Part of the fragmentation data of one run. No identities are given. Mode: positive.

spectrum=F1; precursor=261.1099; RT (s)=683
- 105.0350 / 51
- 136.9135 / 54
- 158.9639 / 58
- 159.9685 / 44
- 163.0647 / 47
- 183.0987 / 61
- 183.8456 / 42
- 211.9107 / 65
- 215.8922 / 88
- 227.9799 / 54
- 231.9748 / 40
- 236.9484 / 63
- 238.9279 / 44
- 238.9492 / 68
- 251.0274 / 54
- 256.9386 / 51
- 259.0855 / 42
- 261.1118 / 999

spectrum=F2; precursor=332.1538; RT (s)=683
- 99.1188 / 10
- 104.9286 / 11
- 105.0325 / 63
- 149.0240 / 10
- 149.0596 / 999
- 150.0632 / 107
- 188.9227 / 27
- 242.0841 / 10
- 250.8849 / 13
- 268.8914 / 105
- 278.0355 / 15
- 280.9692 / 11
- 285.9007 / 11
- 286.8965 / 13
- 287.8949 / 13
- 296.8725 / 13
- 298.3553 / 12
- 309.0755 / 12
- 311.8320 / 12
- 313.8849 / 15
- 316.7475 / 12
- 329.8524 / 11

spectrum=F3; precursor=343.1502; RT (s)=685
- 105.0339 / 217
- 123.1178 / 17
- 163.0331 / 26
- 163.0754 / 999
- 164.0757 / 126
- 191.0026 / 18
- 202.8800 / 17
- 238.9288 / 17
- 254.0425 / 22
- 256.9390 / 18
- 264.9805 / 20
- 281.8909 / 23
- 283.0250 / 28
- 284.9085 / 29
- 286.0909 / 28
- 300.8950 / 18
- 306.8402 / 18
- 315.0534 / 18
- 318.8619 / 29
- 318.9001 / 19
- 327.9143 / 39
- 328.8708 / 26

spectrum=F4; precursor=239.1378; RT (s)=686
- 98.9869 / 70
- 105.0336 / 443
- 106.0370 / 72
- 135.0935 / 72
- 160.9335 / 93
- 162.8968 / 78
- 163.0258 / 70
- 163.0737 / 999
- 170.9141 / 75
- 171.9230 / 106
- 178.1228 / 83
- 178.9562 / 135
- 188.9282 / 171
- 193.9292 / 98
- 203.9100 / 101
- 211.9415 / 259
- 214.9266 / 93
- 215.0301 / 72
- 215.9118 / 80
- 233.9082 / 98
- 234.9282 / 142
- 235.0090 / 98

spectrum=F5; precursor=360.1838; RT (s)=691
- 105.0152 / 20
- 105.0348 / 131
- 162.9848 / 24
- 163.0762 / 999
- 164.0807 / 105
- 249.8630 / 27
- 252.9181 / 29
- 254.9082 / 20
- 262.8890 / 45
- 267.8833 / 26
- 272.9092 / 23
- 275.8789 / 22
- 285.8906 / 50
- 291.1650 / 17
- 295.8785 / 45
- 300.2057 / 17
- 311.9890 / 16
- 314.8923 / 29
- 320.0287 / 20
- 322.3892 / 23
- 332.8802 / 36
- 344.1579 / 23

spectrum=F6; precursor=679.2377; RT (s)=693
- 105.0360 / 125
- 215.0205 / 79
- 234.8992 / 85
- 284.8791 / 95
- 337.1028 / 717
- 339.1053 / 76
- 364.8357 / 82
- 365.0673 / 102
- 365.1358 / 999
- 366.1374 / 194
- 367.1416 / 95
- 373.0759 / 89
- 405.8286 / 72
- 424.2646 / 92
- 450.8141 / 82
- 532.2827 / 92
- 538.2213 / 85
- 555.7683 / 82
- 562.7239 / 76
- 575.6170 / 138
- 607.6272 / 112
- 635.1604 / 115

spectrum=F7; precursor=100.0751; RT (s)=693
- 97.0043 / 174
- 98.0138 / 484
- 100.0746 / 999

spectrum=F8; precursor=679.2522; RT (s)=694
- 145.0496 / 75
- 296.8822 / 62
- 331.8618 / 101
- 337.1105 / 891
- 338.1082 / 457
- 365.1369 / 999
- 366.0860 / 85
- 366.1389 / 173
- 367.1384 / 104
- 472.8600 / 85
- 540.3605 / 69
- 549.0370 / 72
- 578.8514 / 85
- 583.8973 / 72
- 605.2249 / 65
- 614.7880 / 101
- 629.8115 / 78
- 635.6865 / 88
- 646.7824 / 65
- 652.3318 / 134
- 661.8633 / 78
- 672.0610 / 69

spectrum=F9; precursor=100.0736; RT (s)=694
- 90.9468 / 262
- 97.0098 / 121
- 100.0747 / 999

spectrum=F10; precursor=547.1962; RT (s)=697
- 105.0268 / 53
- 133.9693 / 80
- 149.0598 / 60
- 220.9901 / 49
- 233.0769 / 163
- 337.1043 / 999
- 338.0707 / 89
- 338.1023 / 134
- 339.1019 / 49
- 342.8617 / 49
- 360.8516 / 54
- 407.0227 / 45
- 447.1279 / 60
- 471.4732 / 49
- 496.8105 / 44
- 502.6740 / 54
- 526.9186 / 74
- 526.9915 / 178
- 527.4978 / 62
- 536.9959 / 85
- 537.7136 / 74
- 544.6459 / 49

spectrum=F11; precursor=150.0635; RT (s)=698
- 95.0485 / 57
- 105.0325 / 999
- 106.0358 / 69
- 126.9708 / 78
- 140.9499 / 78
- 150.0605 / 701

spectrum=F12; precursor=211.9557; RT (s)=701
- 84.9614 / 37
- 104.9739 / 22
- 105.0324 / 418
- 106.0387 / 45
- 149.0266 / 29
- 149.0596 / 999
- 150.0621 / 182
- 151.0422 / 16
- 162.0084 / 22
- 166.1226 / 21
- 167.0645 / 29
- 181.0812 / 27
- 182.9172 / 26
- 188.9247 / 29
- 189.0100 / 27
- 192.1400 / 18
- 193.8824 / 21
- 195.1281 / 29
- 196.0699 / 15
- 204.9377 / 19

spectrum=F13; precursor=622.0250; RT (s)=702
- 246.9195 / 79
- 282.0814 / 89
- 307.0979 / 79
- 311.9521 / 76
- 329.9613 / 73
- 337.0637 / 86
- 364.0724 / 132
- 374.9427 / 79
- 410.7099 / 73
- 430.7750 / 79
- 454.8178 / 69
- 476.9595 / 73
- 482.7782 / 105
- 488.9412 / 92
- 501.0242 / 82
- 536.7095 / 76
- 540.0106 / 119
- 558.0187 / 142
- 564.8763 / 82
- 565.1066 / 73
- 603.0740 / 79
- 622.0334 / 999

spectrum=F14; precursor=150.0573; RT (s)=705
- 77.0365 / 62
- 105.0132 / 133
- 105.0335 / 999
- 106.0374 / 107
- 109.0719 / 78
- 122.0243 / 114
- 131.9888 / 65
- 136.8689 / 138
- 146.0713 / 49

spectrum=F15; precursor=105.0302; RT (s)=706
- 77.0382 / 999
- 95.0528 / 524

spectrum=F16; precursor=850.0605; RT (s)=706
- 163.0747 / 103
- 228.9427 / 60
- 250.7287 / 76
- 299.9219 / 144
- 318.9221 / 60
- 319.9362 / 60
- 337.1049 / 65
- 348.9662 / 57
- 391.8995 / 79
- 489.7505 / 60
- 523.9474 / 62
- 563.9619 / 111
- 608.1616 / 65
- 649.3658 / 92
- 672.7189 / 60
- 675.9767 / 130
- 713.2430 / 57
- 715.4669 / 65
- 740.5923 / 106
- 788.9109 / 62
- 807.9966 / 999
- 809.0175 / 268

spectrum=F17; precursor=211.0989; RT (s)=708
- 77.0275 / 20
- 104.9175 / 17
- 105.0332 / 334
- 106.0368 / 19
- 137.0977 / 19
- 149.0382 / 37
- 149.0593 / 999
- 150.0266 / 16
- 150.0620 / 105
- 162.8996 / 19
- 166.9194 / 22
- 180.9077 / 23
- 186.9742 / 21
- 188.9183 / 17
- 191.9345 / 17
- 193.0847 / 15
- 197.0076 / 27
- 204.9729 / 21

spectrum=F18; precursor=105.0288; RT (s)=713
- 77.0379 / 838
- 95.0504 / 999

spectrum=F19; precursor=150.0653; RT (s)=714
- 77.0394 / 182
- 86.9922 / 73
- 87.0429 / 73
- 89.0588 / 63
- 91.0559 / 73
- 95.0501 / 58
- 96.0059 / 78
- 99.0039 / 81
- 105.0337 / 999
- 107.0361 / 56
- 110.9175 / 56
- 122.0236 / 83
- 126.9977 / 56
- 132.9277 / 46
- 133.0040 / 48
- 135.0363 / 78
- 150.0636 / 941

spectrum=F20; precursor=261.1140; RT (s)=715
- 145.0268 / 743
- 150.0623 / 743
- 176.9980 / 640
- 236.9329 / 999
- 244.9305 / 538
- 249.0373 / 666
- 252.8971 / 666

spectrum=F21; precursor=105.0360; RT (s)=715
- 77.0392 / 116
- 80.9442 / 54
- 95.0503 / 146
- 105.0350 / 999

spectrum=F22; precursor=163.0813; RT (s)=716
- 105.0337 / 999
- 120.0846 / 183
- 139.0147 / 222
- 139.9846 / 94
- 140.9876 / 109
- 143.9573 / 109
- 155.0279 / 138

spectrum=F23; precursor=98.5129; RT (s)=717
- 87.0031 / 999
- 96.0084 / 366
- 97.0080 / 122

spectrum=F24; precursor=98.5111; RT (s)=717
- 87.0044 / 218
- 95.0105 / 116
- 96.0091 / 999
- 97.0103 / 299

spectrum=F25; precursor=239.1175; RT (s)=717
- 105.0110 / 116
- 105.0357 / 217
- 117.0892 / 79
- 150.9824 / 50
- 158.1013 / 64
- 163.0745 / 999
- 164.0750 / 56
- 165.0800 / 48
- 166.9261 / 52
- 171.9254 / 43
- 177.1609 / 46
- 178.9673 / 41
- 188.9368 / 68
- 191.0157 / 54
- 209.1783 / 54
- 211.0638 / 70
- 211.9404 / 196
- 214.9335 / 41
- 216.0645 / 68
- 216.9243 / 87
- 233.9171 / 48
- 234.9868 / 60

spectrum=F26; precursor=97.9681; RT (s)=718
- 87.0047 / 250
- 96.0102 / 999
- 97.9685 / 187

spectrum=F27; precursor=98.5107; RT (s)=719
- 74.9494 / 133
- 77.9996 / 139
- 87.0045 / 999
- 91.9513 / 116
- 96.0106 / 404

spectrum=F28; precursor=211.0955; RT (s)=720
- 95.0488 / 24
- 105.0327 / 335
- 105.0695 / 27
- 106.0409 / 18
- 107.0879 / 23
- 129.0379 / 26
- 138.1295 / 22
- 147.1037 / 30
- 149.0602 / 999
- 150.0617 / 112
- 151.0423 / 17
- 151.1502 / 20
- 153.0949 / 19
- 155.9790 / 22
- 168.9549 / 26
- 175.0793 / 22
- 175.0930 / 30
- 179.0036 / 17
- 186.8962 / 41
- 188.9225 / 60
- 193.9335 / 38
- 211.0915 / 18

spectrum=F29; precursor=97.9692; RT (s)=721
- 77.9975 / 110
- 78.9828 / 84
- 82.9947 / 164
- 87.0035 / 999
- 95.0119 / 110
- 96.0101 / 420

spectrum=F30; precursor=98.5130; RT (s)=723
- 87.0052 / 139
- 96.0099 / 999
- 97.0076 / 157

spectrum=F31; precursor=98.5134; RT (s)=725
- 80.9721 / 224
- 87.0054 / 999
- 90.9454 / 247
- 96.0096 / 932

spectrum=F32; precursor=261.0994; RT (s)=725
- 101.1348 / 289
- 105.0323 / 999
- 115.9570 / 265
- 170.0333 / 325
- 193.0160 / 265
- 235.9823 / 241
- 237.9477 / 277
- 238.9034 / 313
- 242.8026 / 205
- 245.0733 / 409
- 249.0676 / 301
- 251.0168 / 289

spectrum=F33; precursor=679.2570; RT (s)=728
- 105.0340 / 39
- 149.0596 / 90
- 247.9504 / 42
- 249.0411 / 49
- 311.3352 / 49
- 319.6859 / 62
- 337.1016 / 526
- 338.1076 / 102
- 343.1508 / 46
- 362.0082 / 56
- 365.1382 / 999
- 366.1338 / 236
- 367.1366 / 65
- 439.8782 / 40
- 487.2193 / 40
- 526.4788 / 46
- 533.3824 / 42
- 588.3185 / 67
- 599.2573 / 49
- 620.4786 / 39
- 643.1612 / 40
- 671.0486 / 58

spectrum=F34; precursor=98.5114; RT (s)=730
- 87.0038 / 999
- 88.0050 / 312
- 90.9445 / 98
- 96.0100 / 449

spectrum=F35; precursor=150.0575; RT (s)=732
- 88.0059 / 114
- 89.0616 / 61
- 91.0543 / 74
- 103.9934 / 66
- 105.0344 / 999
- 111.9702 / 42
- 126.9698 / 71
- 132.0032 / 116
- 140.0180 / 69
- 141.9639 / 48
- 146.0278 / 122

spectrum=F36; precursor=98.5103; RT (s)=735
- 78.0008 / 231
- 86.0072 / 214
- 87.0057 / 934
- 95.0152 / 109
- 96.0090 / 999

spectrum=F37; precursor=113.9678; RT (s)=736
- 90.9479 / 999
- 100.0246 / 106
- 100.9422 / 176
- 108.9619 / 206

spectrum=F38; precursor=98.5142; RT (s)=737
- 77.9011 / 62
- 78.0830 / 44
- 80.9711 / 47
- 86.0070 / 60
- 87.0043 / 999
- 96.0086 / 771

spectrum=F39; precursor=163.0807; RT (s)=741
- 104.0468 / 148
- 105.0333 / 999
- 106.0349 / 231
- 113.9653 / 118
- 115.9584 / 108
- 119.9737 / 84
- 140.0352 / 138

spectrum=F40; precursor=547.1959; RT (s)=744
- 105.0341 / 32
- 149.0667 / 44
- 233.0779 / 199
- 298.8978 / 32
- 319.9286 / 29
- 333.8258 / 29
- 337.0446 / 40
- 337.1047 / 999
- 338.1096 / 271
- 339.1114 / 95
- 358.8284 / 32
- 365.0862 / 28
- 402.7796 / 28
- 417.0776 / 28
- 451.0454 / 39
- 480.9918 / 31
- 504.4540 / 28
- 509.5657 / 33
- 525.9884 / 29
- 526.9919 / 226
- 527.4870 / 67
- 540.7803 / 31

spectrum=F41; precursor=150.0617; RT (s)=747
- 77.0391 / 76
- 98.9996 / 51
- 105.0331 / 999
- 106.0373 / 106
- 116.9705 / 64
- 120.9463 / 51
- 128.0130 / 46
- 132.0043 / 127
- 140.9537 / 44
- 150.0620 / 610

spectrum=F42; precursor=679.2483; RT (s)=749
- 163.0771 / 38
- 245.2095 / 36
- 337.1044 / 326
- 338.1077 / 139
- 339.1091 / 63
- 362.9947 / 31
- 364.1454 / 39
- 365.0347 / 34
- 365.1368 / 999
- 366.1422 / 222
- 367.1466 / 60
- 370.3139 / 56
- 381.8227 / 45
- 429.8896 / 31
- 449.9041 / 46
- 466.8810 / 30
- 467.0242 / 35
- 487.0830 / 33
- 562.7740 / 33
- 624.0352 / 36
- 631.2130 / 36
- 647.4126 / 35

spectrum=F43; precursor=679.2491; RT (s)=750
- 326.8121 / 31
- 337.1048 / 649
- 338.1110 / 136
- 339.1038 / 28
- 365.1386 / 999
- 365.7541 / 25
- 366.0996 / 26
- 366.1418 / 223
- 367.1403 / 41
- 426.9882 / 30
- 430.8550 / 27
- 504.9192 / 26
- 527.9812 / 63
- 584.7446 / 25
- 588.8937 / 27
- 592.3499 / 28
- 600.8168 / 34
- 645.6697 / 30
- 646.3530 / 27
- 660.1004 / 39
- 661.0459 / 26
- 674.3934 / 26

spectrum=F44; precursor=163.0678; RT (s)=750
- 95.0498 / 147
- 105.0331 / 999
- 139.9447 / 124
- 139.9832 / 350

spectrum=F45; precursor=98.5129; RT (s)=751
- 87.0045 / 999
- 88.0240 / 184
- 96.0102 / 153

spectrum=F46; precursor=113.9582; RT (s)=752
- 88.9508 / 84
- 90.8879 / 91
- 90.9478 / 999
- 100.9448 / 310
- 108.9558 / 248

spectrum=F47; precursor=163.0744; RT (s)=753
- 81.0327 / 87
- 91.0550 / 49
- 105.0318 / 752
- 106.0400 / 167
- 117.0530 / 71
- 117.9759 / 71
- 137.0113 / 71
- 139.9821 / 77
- 143.9376 / 59
- 145.0159 / 62
- 154.0832 / 56
- 163.0750 / 999

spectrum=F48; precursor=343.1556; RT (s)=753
- 95.0491 / 14
- 105.0340 / 205
- 106.0403 / 58
- 107.0443 / 31
- 147.1152 / 16
- 149.0578 / 34
- 163.0741 / 999
- 164.0779 / 105
- 240.9280 / 20
- 242.9575 / 16
- 256.9381 / 15
- 283.0140 / 21
- 285.0254 / 14
- 291.8419 / 17
- 299.0917 / 15
- 313.0715 / 14
- 320.8711 / 18
- 321.0025 / 30
- 326.9783 / 17
- 329.8796 / 17
- 339.2311 / 15
- 341.2670 / 19

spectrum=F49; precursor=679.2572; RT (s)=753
- 163.0711 / 61
- 243.1017 / 32
- 299.8434 / 28
- 314.8398 / 37
- 337.0079 / 32
- 337.0563 / 58
- 337.1058 / 369
- 337.1628 / 56
- 338.1095 / 86
- 365.0865 / 47
- 365.1358 / 999
- 366.1399 / 304
- 420.7845 / 28
- 467.0138 / 33
- 468.8779 / 38
- 571.5243 / 30
- 577.8124 / 32
- 577.9508 / 34
- 592.5490 / 33
- 612.6635 / 37
- 613.5180 / 40
- 676.8798 / 44

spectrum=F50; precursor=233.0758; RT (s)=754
- 105.0309 / 108
- 129.9818 / 17
- 140.9818 / 18
- 149.9879 / 16
- 161.0440 / 16
- 163.0281 / 14
- 167.9435 / 13
- 181.0462 / 12
- 196.9958 / 20
- 197.0125 / 17
- 203.9472 / 25
- 209.9591 / 17
- 211.9444 / 38
- 212.9784 / 13
- 215.0208 / 45
- 218.0729 / 23
- 233.0784 / 999

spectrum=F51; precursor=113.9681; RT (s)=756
- 90.9470 / 999
- 91.9464 / 76
- 100.9444 / 197
- 102.9530 / 70
- 108.9582 / 386

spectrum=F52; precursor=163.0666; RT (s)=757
- 95.0490 / 165
- 105.0342 / 999
- 116.9708 / 149
- 119.9740 / 149
- 139.9803 / 206

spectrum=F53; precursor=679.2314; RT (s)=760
- 164.0795 / 45
- 268.8335 / 60
- 337.1028 / 664
- 338.1144 / 218
- 339.0033 / 51
- 365.0949 / 83
- 365.1367 / 999
- 365.2970 / 45
- 365.8618 / 77
- 366.1373 / 414
- 375.0481 / 53
- 431.4251 / 60
- 473.9017 / 51
- 485.0890 / 47
- 488.0719 / 53
- 488.1315 / 68
- 537.0103 / 45
- 553.4578 / 62
- 562.8941 / 45
- 584.7007 / 49
- 586.8062 / 70
- 604.8909 / 49

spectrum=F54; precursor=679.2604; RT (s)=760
- 87.8993 / 22
- 222.0895 / 32
- 337.0706 / 78
- 337.1099 / 352
- 338.1074 / 109
- 363.9978 / 30
- 365.1353 / 999
- 366.1411 / 222
- 367.1393 / 64
- 411.8076 / 20
- 466.9881 / 20
- 468.5065 / 24
- 494.2563 / 33
- 511.9350 / 27
- 515.9801 / 32
- 551.3037 / 21
- 554.0135 / 39
- 574.6248 / 40
- 578.1365 / 35
- 596.2689 / 22
- 602.9472 / 21
- 631.4409 / 24

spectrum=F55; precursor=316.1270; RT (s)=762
- 77.0382 / 14
- 105.0341 / 100
- 149.0592 / 999
- 150.0638 / 121
- 151.0656 / 15
- 268.8954 / 10

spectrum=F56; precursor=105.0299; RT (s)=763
- 77.0383 / 135
- 95.0479 / 177
- 105.0338 / 999

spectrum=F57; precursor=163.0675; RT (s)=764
- 74.9517 / 101
- 105.0334 / 999
- 117.0682 / 93
- 138.9861 / 170
- 160.9809 / 105

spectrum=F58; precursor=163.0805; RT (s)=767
- 74.9478 / 75
- 78.9142 / 52
- 105.0344 / 469
- 107.0156 / 90
- 112.0056 / 107
- 118.9743 / 104
- 130.9606 / 61
- 139.9804 / 171
- 163.0771 / 999

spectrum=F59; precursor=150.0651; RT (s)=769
- 77.0378 / 61
- 88.0158 / 48
- 104.0053 / 61
- 105.0329 / 999
- 106.0371 / 156
- 118.8885 / 57
- 121.9747 / 35
- 123.0306 / 42
- 132.9944 / 55
- 141.0534 / 59
- 146.0271 / 48
- 150.0632 / 929

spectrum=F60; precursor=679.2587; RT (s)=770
- 105.0311 / 36
- 149.0644 / 72
- 163.0750 / 31
- 326.8470 / 31
- 337.0176 / 41
- 337.0609 / 31
- 337.1040 / 507
- 338.1077 / 141
- 365.0656 / 74
- 365.1368 / 999
- 365.7729 / 38
- 366.1465 / 152
- 367.1552 / 33
- 375.0477 / 47
- 393.0693 / 36
- 409.1211 / 36
- 414.9493 / 36
- 419.8204 / 36
- 467.0392 / 41
- 536.0491 / 33
- 638.4369 / 37
- 656.5338 / 38

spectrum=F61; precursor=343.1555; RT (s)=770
- 105.0327 / 232
- 144.0064 / 13
- 149.0595 / 14
- 162.8885 / 12
- 163.0072 / 30
- 163.0757 / 999
- 164.0782 / 141
- 165.1746 / 11
- 214.9340 / 15
- 252.8864 / 18
- 270.9327 / 17
- 276.8857 / 13
- 281.8984 / 13
- 283.0328 / 13
- 291.0164 / 15
- 296.8783 / 14
- 300.8839 / 14
- 315.6960 / 18
- 316.9118 / 19
- 318.9583 / 13
- 319.9829 / 15
- 336.9987 / 13

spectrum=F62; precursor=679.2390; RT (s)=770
- 261.1105 / 31
- 337.0638 / 45
- 337.1031 / 562
- 338.1069 / 145
- 362.2127 / 36
- 365.1353 / 999
- 366.0897 / 60
- 366.1418 / 183
- 408.1805 / 35
- 409.0161 / 35
- 412.3499 / 35
- 420.7964 / 36
- 442.8214 / 40
- 467.0195 / 32
- 486.0468 / 35
- 493.8255 / 32
- 509.7100 / 33
- 513.8634 / 36
- 517.9415 / 39
- 539.4426 / 56
- 562.7131 / 31
- 672.6000 / 32

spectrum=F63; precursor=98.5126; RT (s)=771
- 87.0039 / 713
- 95.9815 / 113
- 96.0086 / 999

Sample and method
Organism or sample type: Homo sapiens
MS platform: maXis
Study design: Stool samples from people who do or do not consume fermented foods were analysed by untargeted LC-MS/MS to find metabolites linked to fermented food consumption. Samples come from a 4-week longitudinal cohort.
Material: feces
Title: Danone fermentation study
